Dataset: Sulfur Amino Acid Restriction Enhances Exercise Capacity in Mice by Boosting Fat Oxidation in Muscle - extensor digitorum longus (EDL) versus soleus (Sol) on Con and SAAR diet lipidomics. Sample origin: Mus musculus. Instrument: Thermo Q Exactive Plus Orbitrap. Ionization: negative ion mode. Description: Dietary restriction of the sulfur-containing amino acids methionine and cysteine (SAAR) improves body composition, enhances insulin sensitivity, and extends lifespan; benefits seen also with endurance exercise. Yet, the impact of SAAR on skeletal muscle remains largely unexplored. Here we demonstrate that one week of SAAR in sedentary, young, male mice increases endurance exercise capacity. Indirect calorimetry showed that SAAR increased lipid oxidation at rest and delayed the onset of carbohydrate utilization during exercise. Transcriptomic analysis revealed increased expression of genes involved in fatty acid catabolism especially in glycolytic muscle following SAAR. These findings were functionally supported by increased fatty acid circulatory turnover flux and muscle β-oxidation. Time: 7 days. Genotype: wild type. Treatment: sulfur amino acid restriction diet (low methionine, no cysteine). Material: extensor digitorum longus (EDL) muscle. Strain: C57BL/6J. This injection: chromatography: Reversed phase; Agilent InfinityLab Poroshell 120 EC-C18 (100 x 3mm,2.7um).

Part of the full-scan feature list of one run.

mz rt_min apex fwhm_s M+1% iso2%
341.223 12.08 3.1e5 10 25 40
867.187 12.08 2.5e5 8 73 101
368.242 12.08 2.2e5 11 9 -
423.225 12.08 1.7e5 10 23 -
421.299 12.08 1.6e5 10 - -
283.117 12.11 6.5e5 7 19 -
695.632 12.20 9.7e5 13 46 12
698.606 12.22 8.0e5 11 54 14
671.587 12.22 5.1e5 11 40 33
309.280 12.27 4.9e5 11 24 -
795.593 12.27 2.3e5 16 58 -
311.296 12.27 2.0e5 10 20 -
745.503 12.27 1.3e5 11 41 -
736.517 12.30 1.4e5 10 31 -
715.600 12.32 6.0e6 11 48 14
718.575 12.32 5.5e6 11 48 12
691.556 12.32 2.8e6 11 47 33
815.562 12.32 1.4e6 11 61 20
701.585 12.32 2.4e5 10 62 19
769.572 12.32 1.3e5 11 50 -
373.313 12.34 1.2e5 9 - -
507.478 12.39 1.6e5 11 47 -
762.530 12.58 3.3e5 13 46 14
724.622 12.58 2.3e5 14 40 -
721.647 12.58 2.2e5 14 49 -
697.603 12.61 1.2e5 14 - -
297.280 12.65 5.6e5 10 22 -
717.572 12.68 6.4e5 14 - -
841.578 12.68 3.4e5 16 62 -
397.332 12.68 2.1e5 13 27 -
741.616 12.70 1.3e6 14 - -
744.590 12.70 1.3e6 16 43 -
777.577 12.72 1.4e5 10 - -
747.519 12.77 6.1e5 10 43 12
223.029 12.77 3.2e5 11 - -
968.225 12.77 2.8e5 10 - -
969.226 12.77 2.8e5 9 83 47
732.591 12.77 1.8e5 11 48 -
239.060 12.77 1.2e5 10 - -
943.204 12.77 1.1e5 9 66 49
313.079 12.80 1.5e5 10 19 -
909.550 12.87 5.4e5 10 54 -
885.550 12.89 1.3e6 11 63 22
745.610 12.89 1.7e5 20 - -
836.545 12.92 1.5e6 10 51 -
788.545 12.92 8.9e5 17 50 13
812.545 12.94 4.6e5 11 48 -
459.327 12.99 9.4e5 16 35 6
834.529 13.06 1.1e6 17 52 -
911.564 13.06 1.4e5 10 54 16
726.637 13.11 8.5e6 10 46 12
723.663 13.11 8.2e6 11 48 13
699.619 13.11 4.9e6 11 48 35
761.582 13.13 3.2e6 10 - -
823.624 13.13 2.0e6 15 65 -
709.647 13.13 5.0e5 11 53 15
777.633 13.13 2.4e5 11 60 -
944.564 13.13 2.3e5 13 59 -
803.656 13.13 1.5e5 8 53 41
862.560 13.15 3.6e6 13 51 -
734.478 13.15 2.5e5 10 56 -
367.358 13.15 1.2e5 25 31 -
838.560 13.18 1.3e6 11 45 -
784.492 13.18 4.6e5 11 46 13
815.563 13.20 1.2e6 21 - -
825.631 13.20 5.7e5 18 40 11
683.606 13.20 3.8e5 10 40 12
995.785 13.20 2.5e5 14 73 26
995.912 13.20 2.3e5 8 77 29
672.292 13.20 1.8e5 10 42 -
393.299 13.20 1.2e5 10 - -
743.631 13.22 4.2e7 11 51 13
746.605 13.22 2.8e7 15 48 13
719.587 13.22 1.7e7 13 50 37
843.592 13.22 6.5e6 15 64 24
311.296 13.22 4.9e6 10 24 3
729.616 13.22 1.7e6 13 49 15
797.602 13.22 9.0e5 13 57 13
967.879 13.22 3.6e5 11 65 25
939.849 13.22 3.0e5 11 66 35
949.765 13.22 2.8e5 13 72 22
744.281 13.22 2.5e5 14 49 -
790.610 13.22 2.0e5 11 56 -
747.260 13.22 1.6e5 15 48 -
743.000 13.22 1.5e5 15 52 -
807.627 13.22 1.3e5 10 47 -
841.597 13.24 2.5e5 13 51 -
773.641 13.24 2.0e5 14 66 -
981.768 13.24 1.4e5 15 81 33
817.569 13.24 1.3e5 21 - -
764.544 13.29 2.7e6 10 48 12
740.501 13.29 1.2e5 10 43 43
814.560 13.31 1.6e6 21 - -
519.348 13.31 3.3e5 11 44 -
846.549 13.31 1.8e5 10 52 73
667.600 13.34 2.2e5 14 46 -
337.311 13.36 8.6e5 11 26 -
670.574 13.36 1.7e5 14 - -
643.556 13.36 1.2e5 13 54 39
760.492 13.39 1.8e6 10 49 14
850.560 13.39 4.3e5 11 60 -
802.561 13.39 2.2e5 11 53 -
842.496 13.39 1.1e5 10 - -
912.576 13.41 1.7e5 10 67 -
712.493 13.41 1.6e5 11 42 -
239.060 13.41 1.2e5 11 - -
223.028 13.43 3.5e5 11 - -
787.596 13.43 2.1e5 11 55 -
549.525 13.43 1.8e5 11 41 -
826.560 13.43 1.5e5 11 53 -
736.494 13.43 1.5e5 11 45 -
888.576 13.46 4.3e6 10 55 19
970.579 13.46 2.8e5 10 62 21
864.533 13.46 1.6e5 10 70 41
840.576 13.48 1.8e6 11 52 15
864.575 13.50 1.6e6 11 53 14
922.577 13.50 1.3e5 10 45 -
790.561 13.55 8.3e6 13 48 13
872.563 13.55 6.0e5 14 46 17
848.517 13.55 1.4e5 11 38 33
766.516 13.57 3.3e5 13 50 37
744.592 13.57 2.7e5 18 - -
954.566 13.57 1.4e5 13 54 -
876.576 13.60 2.4e5 10 57 -
834.507 13.60 2.0e5 7 72 -
700.325 13.62 5.7e5 10 31 7
775.597 13.62 1.3e5 7 30 -
852.573 13.64 1.4e5 20 44 -
757.647 13.67 2.8e5 18 48 -
810.507 13.67 2.4e5 11 54 22
690.285 13.67 1.5e5 10 24 -
733.602 13.67 1.4e5 21 54 -
786.508 13.69 6.1e6 10 51 14
868.511 13.69 4.7e5 8 51 16
891.594 13.69 1.8e5 10 27 -
844.468 13.69 1.5e5 8 63 40
950.515 13.69 1.3e5 8 60 -
738.509 13.74 4.2e5 10 52 12
762.509 13.74 3.7e5 10 43 15
778.560 13.74 2.6e5 10 41 -
325.311 13.76 2.7e5 11 25 -
425.364 13.76 2.0e5 13 34 -
840.622 13.79 5.5e5 27 40 -
922.534 13.79 3.7e5 14 45 40
688.492 13.79 1.6e5 11 44 -
949.550 13.79 1.3e5 17 53 -
946.579 13.81 2.7e6 13 54 -
840.534 13.81 1.6e6 14 53 41
867.549 13.81 6.0e5 15 54 -
751.577 13.81 2.9e5 83 - -
733.566 13.81 1.5e5 36 - -
864.576 13.83 6.2e7 10 53 16
739.657 13.83 4.0e6 21 48 13
715.614 13.83 3.3e6 48 47 39
997.867 13.83 1.2e6 10 61 38
850.561 13.83 6.0e5 10 51 -
813.598 13.83 5.1e5 11 51 16
790.536 13.83 3.8e5 10 47 -
775.615 13.83 2.3e5 14 55 -
236.105 13.83 2.3e5 49 - -
790.634 13.83 2.2e5 14 - -
787.622 13.83 1.9e5 11 52 -
777.632 13.83 1.7e5 10 39 -
789.636 13.83 1.4e5 10 - -
803.615 13.83 1.3e5 13 73 -
696.634 13.83 1.2e5 32 - -
816.576 13.86 2.4e7 10 50 14
836.524 13.86 9.5e5 10 54 19
745.609 13.86 5.7e5 14 - -
786.302 13.86 2.2e5 15 35 -
742.541 13.86 1.8e5 13 - -
725.641 13.86 1.8e5 22 - -
793.628 13.86 1.5e5 13 46 -
383.353 13.86 1.2e5 32 - -
788.660 13.86 1.2e5 24 - -
840.576 13.88 2.0e7 11 52 -
898.578 13.88 1.0e6 14 56 17
792.531 13.88 6.4e5 13 44 38
819.549 13.88 2.2e5 18 55 -
863.781 13.88 2.0e5 8 - -
774.508 13.88 1.4e5 11 48 -
766.540 13.88 1.3e5 11 - -
659.550 13.88 1.1e5 52 50 -
922.578 13.90 1.1e6 11 49 -
409.311 13.90 4.9e5 8 33 -
746.638 13.90 3.2e5 18 - -
802.560 13.90 2.2e5 11 40 -
826.561 13.90 1.9e5 11 62 -
692.324 13.92 3.8e5 11 30 -
980.581 13.92 1.6e5 13 59 -
844.551 13.92 1.3e5 20 - -
221.155 13.95 2.0e5 80 - -
898.534 13.95 1.5e5 11 54 -
752.580 13.95 1.3e5 51 - -
874.534 13.95 1.3e5 14 62 -
751.694 13.97 9.2e5 11 50 16
754.668 13.97 3.6e5 13 52 14
294.179 13.97 1.5e5 80 - -
729.648 13.97 1.2e5 14 42 -
804.576 13.99 4.6e5 13 52 -
812.522 13.99 2.5e5 11 48 -
890.591 14.02 3.2e6 10 59 -
223.028 14.02 6.8e5 10 - -
972.594 14.02 2.6e5 10 52 21
239.060 14.02 2.1e5 10 - -
851.656 14.02 1.3e5 17 52 -
762.508 14.07 2.4e7 11 48 12
867.595 14.07 4.7e6 11 31 5
771.662 14.07 3.9e6 10 54 16
774.636 14.07 2.1e6 13 45 12
948.594 14.07 6.8e5 11 55 20
749.616 14.07 6.4e5 14 38 6
439.379 14.07 1.1e5 15 - -
789.612 14.09 4.5e6 10 47 13
844.511 14.09 1.7e6 11 46 14
871.620 14.09 6.7e5 11 60 21
820.466 14.09 3.7e5 11 49 36
842.548 14.09 3.5e5 7 67 -
926.513 14.09 2.7e5 13 64 -
765.569 14.09 1.9e5 10 44 74
869.562 14.09 1.5e5 14 65 -
857.595 14.09 1.5e5 72 - -
825.503 14.09 1.4e5 10 41 -
700.325 14.11 2.2e6 10 31 6
714.509 14.11 1.3e6 10 42 10
820.510 14.11 1.5e5 10 57 -
658.240 14.11 1.4e5 10 - -
761.837 14.11 1.3e5 11 - -
682.285 14.11 1.2e5 8 - -
738.509 14.14 1.6e6 10 42 -
770.511 14.16 7.2e5 10 47 12
842.589 14.18 3.8e6 28 - -
818.547 14.18 2.5e5 15 - -
792.576 14.21 7.0e6 10 47 13
874.579 14.21 5.7e5 11 56 18
924.593 14.21 3.2e5 21 67 19
956.582 14.21 1.3e5 8 66 -
768.532 14.23 3.7e5 11 47 -
409.405 14.23 1.2e5 20 - -
788.524 14.25 1.5e7 10 50 14
870.527 14.25 1.4e6 10 52 16
846.482 14.25 3.9e5 10 59 39
952.529 14.25 2.6e5 10 56 -
873.501 14.25 1.7e5 10 51 -
848.581 14.28 1.5e6 10 53 19
878.592 14.28 5.2e5 11 67 21
804.293 14.28 4.0e5 11 33 -
663.568 14.28 2.9e5 13 47 15
930.582 14.28 1.7e5 10 43 -
764.524 14.30 2.9e6 10 47 12
339.327 14.30 1.6e6 10 26 -
740.524 14.30 1.3e6 11 45 12
830.591 14.30 3.0e5 17 51 -
846.526 14.30 2.7e5 8 57 -
838.540 14.32 1.0e6 10 54 16
854.592 14.32 2.5e5 10 44 -
824.580 14.35 1.8e5 11 51 -
818.592 14.39 2.6e7 11 51 14
591.572 14.39 2.1e5 11 42 -
817.842 14.39 1.5e5 10 - -
900.594 14.42 2.5e6 11 52 17
794.547 14.42 1.6e6 11 48 41
821.565 14.42 7.1e5 11 45 14
982.598 14.42 4.3e5 11 57 24
876.550 14.42 4.1e5 13 51 45
804.577 14.42 3.2e5 11 46 -
744.554 14.42 1.9e5 10 40 -
903.568 14.42 1.6e5 11 43 -
958.551 14.42 1.3e5 11 49 38
517.426 14.46 2.2e5 10 34 -
689.584 14.46 1.1e5 14 - -
814.540 14.49 1.9e5 11 - -
776.523 14.51 7.7e5 10 50 16
744.592 14.51 2.1e5 92 - -
790.634 14.51 1.7e5 31 - -
851.598 14.51 1.3e5 18 - -
746.513 14.53 1.4e7 10 50 -
828.516 14.53 1.6e6 10 55 -
223.028 14.53 3.5e5 11 - -
910.519 14.53 3.4e5 11 52 19
831.492 14.53 2.0e5 13 58 -
803.626 14.53 1.2e5 13 42 -
804.472 14.56 4.7e5 10 52 39
809.510 14.56 1.5e5 8 45 -
718.316 14.58 3.8e6 8 31 5
694.271 14.58 9.5e5 8 27 30
721.291 14.58 1.9e5 8 32 -
722.514 14.60 1.5e6 10 43 -
698.514 14.60 4.0e5 10 51 -
817.308 14.60 2.5e5 25 - -
804.516 14.60 1.7e5 8 45 -
716.525 14.63 1.1e6 10 43 10
596.526 14.68 1.9e5 10 40 -
892.608 14.70 1.1e7 11 55 18
772.529 14.70 3.4e6 10 55 15
814.334 14.70 1.4e6 44 35 8
974.610 14.70 1.2e6 11 56 20
868.564 14.70 8.2e5 11 55 43
854.532 14.70 4.0e5 10 46 16
895.581 14.70 3.9e5 11 52 15
950.566 14.70 2.6e5 11 54 41
878.592 14.70 1.3e5 10 58 -
844.607 14.72 6.0e6 13 49 15
776.581 14.72 1.3e5 10 52 -
902.565 14.72 1.2e5 11 - -
926.610 14.75 6.3e5 11 58 18
820.563 14.75 4.7e5 13 - -
847.581 14.75 1.9e5 13 - -
671.574 14.75 1.3e5 13 48 -
868.607 14.77 4.9e6 11 53 17
748.529 14.77 2.3e6 10 46 13
950.611 14.77 5.7e5 10 51 19
844.565 14.77 3.6e5 7 52 40
724.529 14.77 3.3e5 11 48 -
830.532 14.77 2.7e5 10 40 -
871.576 14.77 1.9e5 14 48 -
453.395 14.77 1.3e5 13 34 -
353.343 14.79 4.5e5 14 28 -
832.607 14.82 2.9e5 11 52 -
840.556 14.84 1.5e5 10 - -
720.356 14.86 5.0e5 13 36 11
791.250 14.89 2.6e5 11 49 -
930.501 14.89 1.5e5 14 62 40
799.692 14.89 1.3e5 8 64 -
789.809 14.89 1.2e5 11 - -
790.539 14.91 5.2e7 11 51 14
872.542 14.91 4.4e6 11 54 15
859.588 14.91 2.7e6 100 64 24
839.619 14.91 1.1e6 87 64 -
848.498 14.91 1.0e6 14 54 37
954.545 14.91 6.3e5 13 59 19
895.625 14.91 5.2e5 11 39 -
875.516 14.91 4.9e5 14 49 15
813.597 14.91 3.6e5 18 63 -
622.542 14.91 3.3e5 11 38 -
778.595 14.91 3.2e5 39 - -
997.763 14.91 1.6e5 13 - -
955.845 14.91 1.4e5 10 62 -
725.641 14.91 1.4e5 13 - -
788.661 14.91 1.2e5 13 - -
888.512 14.91 1.2e5 11 70 -
853.535 14.93 4.8e5 11 - -
637.361 14.93 2.5e5 7 41 -
804.612 14.93 1.8e5 13 77 -
835.506 14.93 1.3e5 10 76 -
742.540 14.96 3.0e6 10 51 13
760.533 14.96 3.6e5 11 47 -
817.642 14.96 3.1e5 11 42 51
965.760 14.96 2.4e5 14 57 -
789.846 14.96 1.8e5 13 42 -
766.539 14.98 6.3e6 10 48 14
824.542 14.98 3.0e5 11 55 -
710.315 15.00 6.4e5 11 34 7
848.542 15.00 6.3e5 11 51 12
223.028 15.00 2.4e5 11 - -
824.498 15.00 2.0e5 11 40 31
930.542 15.00 1.5e5 13 53 -
713.290 15.03 5.7e5 13 38 8
816.555 15.03 5.1e5 11 57 12
686.271 15.03 4.6e5 11 28 37
870.623 15.05 7.2e5 10 55 18
595.542 15.07 6.3e6 11 41 9
598.517 15.07 2.4e6 11 38 8
571.498 15.07 1.3e6 11 37 31
695.505 15.07 4.4e5 11 57 -
820.608 15.07 4.3e5 10 58 20
581.527 15.07 1.9e5 11 34 -
535.522 15.07 1.4e5 10 39 -
818.308 15.07 1.3e5 16 39 -
832.324 15.10 5.6e6 11 36 7
808.280 15.10 1.1e6 11 29 35
906.622 15.10 1.2e5 8 61 -
700.530 15.12 1.7e6 10 41 12
835.299 15.12 7.9e5 11 32 7
794.561 15.12 2.9e5 11 - -
782.532 15.12 2.1e5 10 46 -
875.561 15.12 1.6e5 10 - -
563.342 15.19 6.0e5 9 48 13
846.624 15.24 2.6e6 11 55 16
768.555 15.24 4.3e5 10 48 -
928.626 15.24 4.1e5 10 52 17
822.578 15.24 3.0e5 10 55 44
849.598 15.24 1.6e5 9 53 -
633.620 15.24 1.3e5 14 47 -
367.358 15.29 1.9e6 11 26 4
726.545 15.29 1.5e6 11 49 13
808.548 15.29 1.9e5 11 58 -
804.555 15.31 6.8e5 10 56 15
869.676 15.31 3.8e5 11 57 19
938.550 15.33 1.6e5 11 53 -
859.527 15.33 1.6e5 10 43 -
774.545 15.36 6.1e6 10 50 -
856.548 15.36 7.7e5 11 46 -
832.503 15.36 2.9e5 10 56 38
896.639 15.36 1.6e5 10 53 -
545.458 15.38 2.4e5 10 39 -
750.544 15.40 8.5e5 10 41 9
679.637 15.40 3.4e5 11 49 -
682.612 15.40 1.9e5 11 47 -
832.550 15.40 1.2e5 10 55 -
